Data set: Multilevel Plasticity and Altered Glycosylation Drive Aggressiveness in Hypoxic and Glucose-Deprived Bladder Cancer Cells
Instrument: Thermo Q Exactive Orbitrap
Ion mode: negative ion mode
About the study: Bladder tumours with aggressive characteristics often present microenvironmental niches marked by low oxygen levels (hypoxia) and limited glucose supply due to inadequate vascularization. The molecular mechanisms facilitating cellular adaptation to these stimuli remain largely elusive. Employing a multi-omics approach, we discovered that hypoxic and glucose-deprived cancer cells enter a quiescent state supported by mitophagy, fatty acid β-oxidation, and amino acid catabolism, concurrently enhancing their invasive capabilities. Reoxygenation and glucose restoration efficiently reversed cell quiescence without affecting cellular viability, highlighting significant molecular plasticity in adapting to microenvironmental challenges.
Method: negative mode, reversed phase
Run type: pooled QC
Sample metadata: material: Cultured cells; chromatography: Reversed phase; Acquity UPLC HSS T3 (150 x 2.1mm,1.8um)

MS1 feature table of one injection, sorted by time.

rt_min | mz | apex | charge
3.52 | 296.9711 | 1.3e5 | -
3.52 | 280.9989 | 1.3e5 | -
3.52 | 112.9801 | 9.8e4 | -
3.52 | 317.8811 | 9.7e4 | -
3.52 | 212.9582 | 9.2e4 | -
3.54 | 151.0395 | 4.5e5 | -
3.54 | 175.8733 | 1.3e5 | -
3.54 | 268.9194 | 1.2e5 | -
3.54 | 214.8904 | 1.1e5 | -
3.54 | 187.9417 | 1.0e5 | -
3.54 | 308.7706 | 8.5e4 | -
3.54 | 163.9408 | 7.8e4 | -
3.54 | 418.8956 | 7.5e4 | -
3.56 | 267.8987 | 2.4e5 | -
3.56 | 297.8389 | 1.8e5 | -
3.56 | 277.9157 | 1.0e5 | -
3.58 | 270.9636 | 4.4e5 | -
3.58 | 298.9585 | 2.4e5 | -
3.58 | 212.9161 | 1.3e5 | -
3.58 | 348.9409 | 1.3e5 | -
3.58 | 334.8652 | 9.9e4 | -
3.58 | 226.8623 | 8.6e4 | -
3.58 | 407.7930 | 7.5e4 | -
3.58 | 101.9239 | 6.4e4 | -
3.61 | 166.9933 | 5.4e5 | -
3.61 | 348.9751 | 4.6e5 | -
3.61 | 218.9651 | 2.8e5 | -
3.61 | 227.9740 | 2.6e5 | -
3.61 | 282.9143 | 1.8e5 | -
3.61 | 236.9688 | 1.6e5 | -
3.61 | 328.9198 | 1.5e5 | -
3.61 | 312.9476 | 1.4e5 | -
3.61 | 220.9624 | 1.0e5 | -
3.61 | 309.8681 | 8.4e4 | -
3.61 | 250.9767 | 8.0e4 | -
3.61 | 185.1181 | 8.0e4 | -
3.61 | 378.8464 | 7.8e4 | -
3.61 | 424.7842 | 7.0e4 | -
3.63 | 105.9349 | 2.4e5 | -
3.63 | 272.8837 | 1.4e5 | -
